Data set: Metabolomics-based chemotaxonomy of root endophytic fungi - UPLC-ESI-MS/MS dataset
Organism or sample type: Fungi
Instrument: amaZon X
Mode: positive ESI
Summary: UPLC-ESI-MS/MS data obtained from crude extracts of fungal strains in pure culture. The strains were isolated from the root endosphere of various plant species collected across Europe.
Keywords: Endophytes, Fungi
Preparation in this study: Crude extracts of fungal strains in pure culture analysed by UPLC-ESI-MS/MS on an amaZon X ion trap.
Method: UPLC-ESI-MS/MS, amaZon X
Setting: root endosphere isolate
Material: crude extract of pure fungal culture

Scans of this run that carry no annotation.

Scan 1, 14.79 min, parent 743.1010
> 663.3824;100
> 664.3503;31
> 607.3005;15
> 608.2762;8

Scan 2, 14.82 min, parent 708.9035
> 663.4194;100
> 664.3388;42
> 607.3533;29
> 608.3077;14

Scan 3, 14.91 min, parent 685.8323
> 668.3481;100
> 669.3744;82
> 670.3344;44
> 210.0817;40
> 515.2158;37
> 429.1618;32
> 606.2128;31
> 616.6165;29
> 355.1780;27
> 682.4903;19
> 349.2407;18
> 457.1783;16
> 640.6805;16
> 297.9908;14

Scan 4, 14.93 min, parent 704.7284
> 577.2275;100
> 350.0109;95
> 578.2354;24
> 477.0680;23
> 350.9815;23
> 232.0442;16
> 478.1201;9
> 368.0024;7
> 250.0314;6

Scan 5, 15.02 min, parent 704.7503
> 577.2338;100
> 350.0331;89
> 578.2507;27
> 477.0955;24
> 232.0228;17
> 351.0432;13
> 368.0436;10
> 478.1057;8
> 352.0721;5

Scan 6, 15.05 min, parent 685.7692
> 668.3091;100
> 669.4704;87
> 670.3901;53
> 669.1290;44
> 616.4604;25
> 351.0551;23
> 629.3036;20
> 667.3687;20
> 666.2425;19
> 551.3660;18
> 587.2553;15
> 328.9594;15
> 611.6781;14
> 667.9594;14

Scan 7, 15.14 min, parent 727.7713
> 682.3503;100
> 210.0490;38
> 683.3704;34
> 681.8143;17
> 545.1620;15
> 684.3586;14
> 555.1739;13
> 227.9482;13
> 211.0133;10
> 709.4270;7
> 455.8983;7
> 545.3241;5
> 554.9645;5
> 585.3029;5

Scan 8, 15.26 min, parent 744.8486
> 664.3668;100
> 663.3373;63
> 665.4014;16
> 608.2815;8
> 603.6036;8
> 607.4017;8
> 742.4630;6
> 604.6241;5
> 660.7101;4
> 661.2601;4

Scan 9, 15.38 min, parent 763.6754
> 682.3287;100
> 681.4308;61
> 529.2776;49
> 547.2886;30
> 683.3174;23
> 530.2476;20
> 413.1566;15
> 548.1611;13
> 546.9569;7
> 414.1042;6
> 549.2675;5
> 531.2445;4

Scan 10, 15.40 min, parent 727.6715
> 682.3475;100
> 529.2683;55
> 683.3109;29
> 547.2554;29
> 413.1058;25
> 681.3755;22
> 530.2551;18
> 210.0524;11
> 548.3212;10
> 531.2715;7
> 414.1424;5
> 228.0297;5
> 725.5638;5
> 684.3674;5

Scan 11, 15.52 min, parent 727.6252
> 682.3383;100
> 683.4041;25
> 210.0225;21
> 725.5222;9
> 227.9992;7
> 529.1802;6
> 681.3990;5
> 211.0045;4
> 555.1196;4

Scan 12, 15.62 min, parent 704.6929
> 577.2272;100
> 350.0039;95
> 477.0777;34
> 232.0166;20
> 351.0393;17
> 578.2339;15
> 368.0007;8
> 478.1516;7
> 579.2081;5

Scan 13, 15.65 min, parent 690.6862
> 563.1849;100
> 350.0339;83
> 577.1665;65
> 463.1027;41
> 335.9694;27
> 571.3490;25
> 351.0356;19
> 368.0399;15
> 564.2065;13
> 572.3136;11
> 268.0157;10
> 336.9698;9
> 477.0786;9
> 232.0246;7

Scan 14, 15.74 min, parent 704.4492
> 577.2211;100
> 350.0055;84
> 569.3016;56
> 477.1186;30
> 418.9641;27
> 578.2407;22
> 351.0049;21
> 570.3148;19
> 232.0073;18
> 262.9719;14
> 478.0822;10
> 368.0165;8
> 622.3863;7
> 623.3724;4

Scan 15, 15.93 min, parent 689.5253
> 349.9927;100
> 571.3268;95
> 563.2386;88
> 336.0209;71
> 577.1838;48
> 463.0832;47
> 217.9443;21
> 337.0181;19
> 232.0716;17
> 367.9649;16
> 609.2380;16
> 477.0749;14
> 210.0226;13
> 233.0705;12

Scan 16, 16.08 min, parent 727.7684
> 682.3651;100
> 683.3752;28
> 210.0508;23
> 681.3846;12
> 228.0487;8
> 555.2408;6
> 684.2120;5
> 656.3597;4
> 473.1328;4

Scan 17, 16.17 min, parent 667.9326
> 586.3326;100
> 587.3354;54
> 588.3336;10

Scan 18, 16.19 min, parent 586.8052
> 530.2524;100
> 474.1607;58
> 531.2347;28
> 475.1707;25
> 476.0941;5
> 532.2437;5

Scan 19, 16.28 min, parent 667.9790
> 587.3574;100
> 586.2794;24
> 588.4189;20

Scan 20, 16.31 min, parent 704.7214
> 577.2324;100
> 350.0071;78
> 578.1865;21
> 477.0942;20
> 351.0203;14
> 367.9924;10
> 231.9763;9
> 478.1208;6
> 250.0187;6

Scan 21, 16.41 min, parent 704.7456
> 577.2299;100
> 349.9905;82
> 477.1031;23
> 578.2489;20
> 367.9808;16
> 351.0122;15
> 232.0017;10
> 478.1244;6
> 579.2506;5
> 250.0489;4

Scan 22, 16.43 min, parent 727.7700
> 682.3506;100
> 683.3394;34
> 210.0303;18
> 228.0319;8
> 556.2823;7
> 211.0113;5

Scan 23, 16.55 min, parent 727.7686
> 682.3131;100
> 683.3060;26
> 210.0125;15
> 684.2857;7
> 555.2086;5

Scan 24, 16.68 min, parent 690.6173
> 563.1939;100
> 349.9949;69
> 577.2052;66
> 564.2703;42
> 335.9614;37
> 232.0548;31
> 477.1106;28
> 463.1071;22
> 351.0854;18
> 263.9673;10
> 464.0079;9
> 351.9279;8
> 367.9547;8
> 310.9469;8

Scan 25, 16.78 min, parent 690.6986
> 563.1870;100
> 349.9962;65
> 577.1942;33
> 335.9928;25
> 477.0037;25
> 463.0972;23
> 578.2163;18
> 564.1908;17
> 350.9518;14
> 336.9587;14
> 368.0840;11
> 608.3302;9
> 607.3289;9
> 410.2723;8

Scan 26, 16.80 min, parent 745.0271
> 664.3552;100
> 603.4862;74
> 604.3663;33
> 663.4231;28
> 725.4616;24
> 608.2698;24
> 666.4512;18
> 665.3014;15
> 464.0371;12
> 607.2817;10
> 683.5529;8
> 602.4974;8
> 516.1156;8
> 551.2408;8

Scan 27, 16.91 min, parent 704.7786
> 577.2263;100
> 350.0060;92
> 578.1842;23
> 477.0941;20
> 350.9546;17
> 232.0252;10
> 367.9833;10
> 478.0883;4

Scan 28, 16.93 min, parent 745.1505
> 603.4426;100
> 664.3525;50
> 604.4188;39
> 663.3538;27
> 375.2732;22
> 423.1186;18
> 472.0254;17
> 407.8030;15
> 463.2321;15
> 665.3159;13
> 661.0920;12
> 602.4116;11
> 725.2926;11
> 489.1033;9

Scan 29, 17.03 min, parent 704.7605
> 577.2006;100
> 350.0565;82
> 477.0918;26
> 232.0027;21
> 578.2329;21
> 351.0514;15
> 367.9506;11
> 478.1052;9
> 368.9439;5
> 505.0218;4

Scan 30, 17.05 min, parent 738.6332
> 558.4018;100
> 576.4399;38
> 276.1353;32
> 560.4671;30
> 559.3394;24
> 259.0423;24
> 277.1610;20
> 300.0966;16
> 577.5167;11
> 655.3852;10
> 561.3711;8
> 456.1720;8
> 396.1217;8
> 301.1396;5
